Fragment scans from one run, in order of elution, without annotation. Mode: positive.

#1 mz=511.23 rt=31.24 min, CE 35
#Ion m/z,I(rel)
159.91,0.281
184.16,0.097
202.06,0.094
205.11,0.358
226.15,0.060
250.07,0.056
268.17,0.054
286.14,0.076
367.16,0.128
430.13,0.080
448.40,0.113
449.26,1.000
466.33,0.111
493.26,0.134

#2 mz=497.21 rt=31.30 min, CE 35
#Ion m/z,I(rel)
159.96,0.661
171.98,0.148
184.07,0.109
189.95,0.191
191.08,0.505
202.04,0.109
214.10,0.130
256.18,0.145
353.24,0.140
418.14,0.175
435.27,1.000
436.28,0.200
448.24,0.099
454.27,0.104

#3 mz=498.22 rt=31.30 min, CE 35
#Ion m/z,I(rel)
159.93,0.914
161.01,0.205
189.98,0.275
191.00,0.728
192.10,0.225
214.10,0.178
256.03,0.154
257.10,0.143
353.35,0.138
418.24,0.140
435.29,0.840
436.22,1.000
437.25,0.229
479.32,0.139

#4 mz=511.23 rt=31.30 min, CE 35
#Ion m/z,I(rel)
160.05,0.256
184.09,0.107
202.06,0.111
205.13,0.322
226.16,0.064
268.15,0.099
286.06,0.096
322.23,0.067
367.23,0.130
404.19,0.056
430.30,0.115
449.19,1.000
466.25,0.062
493.29,0.138

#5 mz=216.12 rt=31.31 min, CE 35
#Ion m/z,I(rel)
126.03,0.279
198.05,1.000

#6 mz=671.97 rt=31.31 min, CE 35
#Ion m/z,I(rel)
346.28,0.396
445.35,0.250
504.37,0.984
512.10,0.249
547.77,0.255
558.15,0.473
566.57,0.230
576.14,0.265
596.87,0.365
653.40,1.000
654.36,0.410
660.00,0.447
662.38,0.301
663.11,0.233

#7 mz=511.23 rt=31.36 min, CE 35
#Ion m/z,I(rel)
160.07,0.252
184.10,0.077
202.08,0.128
205.03,0.286
226.11,0.073
242.18,0.044
268.10,0.079
367.16,0.107
430.23,0.076
448.37,0.108
449.29,1.000
451.39,0.040
466.21,0.050
493.28,0.113

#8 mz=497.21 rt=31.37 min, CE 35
#Ion m/z,I(rel)
159.99,0.662
171.99,0.100
184.08,0.095
190.01,0.209
191.00,0.474
214.10,0.115
238.12,0.099
256.06,0.145
353.28,0.138
418.33,0.153
435.27,1.000
436.27,0.192
454.20,0.120
479.37,0.188

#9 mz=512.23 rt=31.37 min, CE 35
#Ion m/z,I(rel)
160.01,0.313
161.05,0.095
184.04,0.151
202.10,0.156
205.04,0.418
206.18,0.107
226.07,0.123
350.27,0.960
367.25,0.164
430.17,0.094
448.43,0.141
449.25,1.000
450.27,0.623
494.30,0.112

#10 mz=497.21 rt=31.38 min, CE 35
#Ion m/z,I(rel)
159.96,0.667
161.06,0.241
172.12,0.128
190.10,0.285
191.03,0.521
192.07,0.249
201.99,0.132
214.11,0.137
256.10,0.140
435.26,0.529
436.22,1.000
437.30,0.215
479.50,0.132
480.34,0.165

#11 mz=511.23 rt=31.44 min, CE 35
#Ion m/z,I(rel)
160.01,0.323
202.04,0.094
205.06,0.329
206.11,0.094
226.01,0.084
332.29,0.139
350.26,1.000
367.21,0.149
368.35,0.088
448.42,0.086
449.29,0.818
450.30,0.569
493.27,0.096
494.25,0.141

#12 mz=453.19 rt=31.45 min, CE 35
#Ion m/z,I(rel)
148.07,0.166
159.92,1.000
160.97,0.418
171.97,0.183
190.05,0.369
191.02,0.833
192.00,0.374
202.02,0.198
257.19,0.161
375.21,0.151
387.14,0.210
392.20,0.328
393.21,0.370
404.21,0.187

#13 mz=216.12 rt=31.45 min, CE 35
#Ion m/z,I(rel)
126.04,0.290
198.04,1.000

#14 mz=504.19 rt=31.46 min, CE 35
#Ion m/z,I(rel)
161.09,0.088
203.04,0.523
221.15,0.879
244.05,0.126
303.12,0.218
316.23,0.148
342.25,0.312
357.16,0.312
382.96,1.000
407.22,0.271
469.37,0.099
485.41,0.146
486.28,0.226
487.36,0.293

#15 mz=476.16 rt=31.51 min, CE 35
#Ion m/z,I(rel)
161.09,0.159
192.97,1.000
263.02,0.046
313.36,0.120
314.15,0.193
371.05,0.060
423.21,0.055
429.72,0.072
431.85,0.077
440.19,0.050
441.09,0.069
458.27,0.238
459.18,0.279
467.80,0.101

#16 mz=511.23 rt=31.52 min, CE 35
#Ion m/z,I(rel)
160.09,0.075
205.08,0.082
206.18,0.065
332.32,0.100
350.28,1.000
367.29,0.045
368.40,0.037
397.34,0.107
449.28,0.130
450.28,0.318
494.32,0.091

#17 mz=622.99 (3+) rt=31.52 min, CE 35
#Ion m/z,I(rel)
272.18,0.090
565.11,0.104
592.24,0.034
598.14,0.144
789.51,0.116
798.58,1.000

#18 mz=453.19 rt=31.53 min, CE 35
#Ion m/z,I(rel)
159.92,1.000
161.05,0.479
172.08,0.169
190.01,0.259
190.98,0.775
192.04,0.304
202.07,0.196
203.10,0.181
214.02,0.178
256.04,0.166
375.20,0.164
387.18,0.156
392.30,0.201
393.19,0.438

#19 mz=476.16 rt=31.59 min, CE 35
#Ion m/z,I(rel)
160.98,0.292
193.05,1.000
313.98,0.325
345.42,0.071
361.19,0.048
430.15,0.035
431.29,0.047
432.27,0.046
440.43,0.032
441.26,0.056
458.17,0.221
459.15,0.192
467.63,0.119
468.38,0.053

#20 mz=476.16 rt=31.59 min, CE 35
#Ion m/z,I(rel)
160.91,0.323
162.06,0.149
193.00,0.992
194.05,1.000
314.05,0.386
314.96,0.542
360.56,0.097
423.28,0.101
431.71,0.102
458.45,0.288
459.31,0.313
460.34,0.197
465.48,0.155
468.04,0.633

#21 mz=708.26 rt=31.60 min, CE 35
#Ion m/z,I(rel)
308.17,0.134
544.12,0.038
562.30,0.040
690.17,1.000

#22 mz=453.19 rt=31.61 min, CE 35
#Ion m/z,I(rel)
148.02,0.203
159.96,1.000
190.07,0.349
191.01,0.601
201.87,0.189
214.12,0.174
251.18,0.225
353.20,0.198
374.10,0.166
386.19,0.168
392.30,0.286
404.18,0.178
410.24,0.169
435.21,0.174

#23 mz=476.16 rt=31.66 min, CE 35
#Ion m/z,I(rel)
161.03,0.223
192.97,1.000
284.11,0.031
313.37,0.101
314.02,0.472
458.29,0.093
459.18,0.039

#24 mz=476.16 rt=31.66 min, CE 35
#Ion m/z,I(rel)
161.00,0.238
162.05,0.190
193.00,1.000
194.04,0.852
313.89,0.350
314.96,0.843
347.10,0.043
361.38,0.049
417.72,0.042
431.30,0.041
432.26,0.085
458.21,0.116
459.16,0.199
467.67,0.059

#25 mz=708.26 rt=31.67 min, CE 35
#Ion m/z,I(rel)
308.05,0.186
690.13,1.000

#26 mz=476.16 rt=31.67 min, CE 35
#Ion m/z,I(rel)
161.13,0.198
192.97,1.000
194.05,0.245
195.11,0.160
314.01,0.131
315.07,0.262
316.04,0.598
387.39,0.054
432.27,0.057
433.06,0.074
438.18,0.064
459.19,0.084
460.30,0.177
468.50,0.091

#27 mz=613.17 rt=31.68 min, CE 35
#Ion m/z,I(rel)
305.02,0.333
449.09,0.255
451.01,0.512
466.90,0.595
484.33,0.752
531.73,0.268
576.98,0.506
586.90,0.804
594.36,0.297
595.17,0.771
595.98,0.449
600.47,0.379
601.74,1.000
603.62,0.660

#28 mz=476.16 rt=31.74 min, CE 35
#Ion m/z,I(rel)
160.89,0.284
162.04,0.168
192.97,1.000
194.01,0.762
284.00,0.058
313.20,0.061
313.95,0.455
315.02,0.605
415.28,0.068
440.97,0.070
458.32,0.092
459.31,0.096
467.89,0.082
468.75,0.057

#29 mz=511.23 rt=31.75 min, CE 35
#Ion m/z,I(rel)
160.07,0.181
183.97,0.093
202.05,0.127
205.04,0.239
226.09,0.076
268.15,0.052
322.34,0.048
367.24,0.087
412.11,0.043
430.20,0.053
448.42,0.109
449.33,1.000
466.31,0.079
493.27,0.088

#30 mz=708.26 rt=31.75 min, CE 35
#Ion m/z,I(rel)
308.05,0.169
690.16,1.000

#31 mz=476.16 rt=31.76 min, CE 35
#Ion m/z,I(rel)
160.94,0.230
161.95,0.068
193.01,1.000
193.98,0.281
195.06,0.268
313.92,0.143
314.75,0.090
315.78,0.816
349.11,0.049
459.20,0.052
460.16,0.101
465.65,0.047
468.28,0.048
469.27,0.068

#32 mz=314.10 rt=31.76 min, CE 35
#Ion m/z,I(rel)
115.82,0.034
136.00,0.037
160.98,0.050
192.97,1.000
296.18,0.062

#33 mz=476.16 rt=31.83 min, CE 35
#Ion m/z,I(rel)
161.06,0.197
162.96,0.050
192.99,1.000
194.03,0.351
195.15,0.148
230.19,0.058
314.01,0.194
315.18,0.402
315.92,0.675
349.17,0.078
459.15,0.136
460.28,0.139
461.27,0.048
469.15,0.166

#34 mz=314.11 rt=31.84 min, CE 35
#Ion m/z,I(rel)
115.88,0.035
135.91,0.039
160.96,0.045
193.08,1.000
296.06,0.048

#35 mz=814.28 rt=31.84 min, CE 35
#Ion m/z,I(rel)
563.81,0.130
626.26,0.193
632.97,1.000
647.05,0.133
659.45,0.190
724.86,0.391
728.37,0.117
742.68,0.261
746.09,0.158
754.28,0.234
756.14,0.192
764.78,0.160
795.96,0.478
803.03,0.173

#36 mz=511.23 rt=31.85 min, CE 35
#Ion m/z,I(rel)
159.89,0.307
184.07,0.168
201.99,0.118
205.10,0.316
226.02,0.082
268.31,0.086
350.40,0.134
367.26,0.139
378.11,0.119
448.47,0.129
449.36,1.000
451.35,0.078
466.24,0.121
493.22,0.309

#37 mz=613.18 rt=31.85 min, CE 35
#Ion m/z,I(rel)
305.09,0.569
347.10,0.283
428.44,0.248
433.23,0.263
451.01,0.969
466.85,1.000
492.89,0.260
493.62,0.228
508.32,0.259
569.59,0.435
594.38,0.810
595.35,0.798
601.18,0.422
604.67,0.335

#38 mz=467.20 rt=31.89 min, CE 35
#Ion m/z,I(rel)
159.97,1.000
184.06,0.250
202.10,0.569
205.17,0.727
226.03,0.204
268.14,0.189
286.21,0.120
364.31,0.103
367.24,0.349
381.99,0.096
386.22,0.337
404.22,0.405
422.22,0.366
449.30,0.187

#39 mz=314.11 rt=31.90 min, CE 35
#Ion m/z,I(rel)
116.00,0.095
135.95,0.042
161.02,0.062
193.04,1.000
198.99,0.067
296.06,0.070
304.41,0.037

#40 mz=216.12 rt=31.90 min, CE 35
#Ion m/z,I(rel)
125.92,0.274
198.05,1.000

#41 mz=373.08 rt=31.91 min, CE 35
#Ion m/z,I(rel)
128.99,1.000
175.08,0.163
197.16,0.213
199.04,0.201
225.16,0.112
227.10,0.113
242.21,0.519
245.20,0.302
298.15,0.235
355.35,0.448
356.36,0.293
363.66,0.190
364.44,0.190
366.44,0.126

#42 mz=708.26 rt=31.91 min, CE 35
#Ion m/z,I(rel)
308.13,0.213
309.22,0.138
401.07,0.032
547.24,0.059
593.49,0.041
690.16,1.000
691.24,0.959

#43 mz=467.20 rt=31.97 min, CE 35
#Ion m/z,I(rel)
159.95,0.970
184.06,0.163
201.98,0.542
205.15,1.000
226.10,0.246
268.17,0.214
286.10,0.088
363.24,0.100
364.26,0.123
367.22,0.404
386.13,0.519
404.15,0.458
422.21,0.320
449.39,0.152

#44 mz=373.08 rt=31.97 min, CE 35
#Ion m/z,I(rel)
129.01,1.000
175.08,0.144
197.16,0.241
198.91,0.181
224.35,0.103
227.14,0.114
242.12,0.474
245.08,0.382
298.18,0.189
354.37,0.141
355.25,0.368
356.31,0.244
361.14,0.102
363.89,0.443

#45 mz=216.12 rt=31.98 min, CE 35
#Ion m/z,I(rel)
126.02,0.271
198.03,1.000

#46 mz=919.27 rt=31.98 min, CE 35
#Ion m/z,I(rel)
280.62,0.098
498.95,0.290
525.48,0.196
609.14,0.330
648.31,0.132
653.90,0.315
685.35,0.168
718.42,0.175
725.38,0.283
784.61,1.000
799.45,0.289
882.18,0.223
902.23,0.383
903.29,0.989

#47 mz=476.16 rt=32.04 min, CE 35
#Ion m/z,I(rel)
161.01,0.283
192.99,1.000
313.73,0.187
345.17,0.212
378.44,0.146
401.57,0.151
438.54,0.183
455.62,0.150
457.56,0.330
458.40,0.589
459.43,0.537
466.65,0.216
467.59,0.197
469.81,0.172

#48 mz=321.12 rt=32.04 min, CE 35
#Ion m/z,I(rel)
189.08,0.085
190.06,0.055
195.12,0.035
231.05,0.051
261.07,0.068
275.01,0.045
280.05,0.033
285.04,0.076
298.23,0.037
302.43,0.172
303.13,1.000
304.17,0.857
311.86,0.172
312.86,0.045

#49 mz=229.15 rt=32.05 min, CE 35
#Ion m/z,I(rel)
85.94,0.049
115.88,1.000

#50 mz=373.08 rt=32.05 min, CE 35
#Ion m/z,I(rel)
129.00,0.788
175.11,0.454
199.07,0.405
226.99,0.192
242.18,0.379
245.20,0.399
298.14,0.299
327.14,0.262
329.22,0.221
337.21,0.188
354.25,0.190
355.29,0.555
361.07,0.251
363.62,1.000

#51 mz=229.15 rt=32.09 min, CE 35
#Ion m/z,I(rel)
85.97,0.047
115.92,1.000

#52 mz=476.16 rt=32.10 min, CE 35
#Ion m/z,I(rel)
193.02,0.583
327.24,0.269
328.05,0.388
329.28,0.244
341.15,0.203
342.11,0.169
344.23,0.270
347.26,0.208
359.17,0.237
360.79,0.148
386.05,0.167
458.18,1.000
459.31,0.388
466.97,0.491

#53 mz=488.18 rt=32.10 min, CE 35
#Ion m/z,I(rel)
212.03,0.140
245.23,0.101
308.20,0.130
325.27,0.117
326.28,0.185
369.06,0.166
404.52,0.102
412.30,0.124
443.30,0.725
444.31,0.561
452.32,0.178
470.09,1.000
471.11,0.094
479.30,0.136

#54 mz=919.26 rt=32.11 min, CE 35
#Ion m/z,I(rel)
341.10,0.280
397.22,0.241
466.12,0.468
478.78,0.210
540.33,1.000
611.26,0.868
699.48,0.538
744.86,0.370
757.32,0.385
762.04,0.793
785.99,0.862
865.55,0.604
881.72,0.506
902.87,0.716

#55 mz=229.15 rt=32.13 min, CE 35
#Ion m/z,I(rel)
85.87,0.050
115.87,1.000

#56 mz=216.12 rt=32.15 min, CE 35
#Ion m/z,I(rel)
125.93,0.296
198.03,1.000

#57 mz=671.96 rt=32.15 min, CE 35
#Ion m/z,I(rel)
346.33,0.312
504.40,0.514
537.98,0.353
538.79,0.302
556.46,0.214
561.03,0.213
571.35,0.288
595.76,0.221
613.58,0.416
619.32,0.544
631.58,0.290
641.31,0.261
653.15,0.546
654.51,1.000

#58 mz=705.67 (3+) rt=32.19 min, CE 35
#Ion m/z,I(rel)
359.19,0.090
618.94,0.074
641.89,0.331
647.89,0.231
665.63,0.119
668.55,0.063
671.58,0.213
674.93,0.849
680.87,1.000
694.04,0.060
814.47,0.104
879.19,0.873
962.23,0.466
971.25,0.720

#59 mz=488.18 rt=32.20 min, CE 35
#Ion m/z,I(rel)
211.93,0.303
229.15,0.235
308.12,0.411
341.17,0.220
355.24,0.203
369.29,0.294
403.07,0.238
443.35,0.380
444.42,0.591
452.23,0.351
458.37,0.275
469.67,0.529
470.28,1.000
471.22,0.182

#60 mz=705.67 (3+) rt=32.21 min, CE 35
#Ion m/z,I(rel)
619.12,0.103
642.04,0.277
647.87,0.213
665.79,0.130
668.87,0.098
671.64,0.223
675.04,0.956
681.05,1.000
879.03,0.443
879.82,0.416
962.23,0.395
963.02,0.131
971.28,0.555
972.07,0.111

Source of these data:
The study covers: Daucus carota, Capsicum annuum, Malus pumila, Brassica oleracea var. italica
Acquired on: LTQ-FT (Thermo Fisher Scientific)
This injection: organism: Citrus unshiu; tissue: peeled fruit; isolate: KDRI2022_SE62_KP010
Data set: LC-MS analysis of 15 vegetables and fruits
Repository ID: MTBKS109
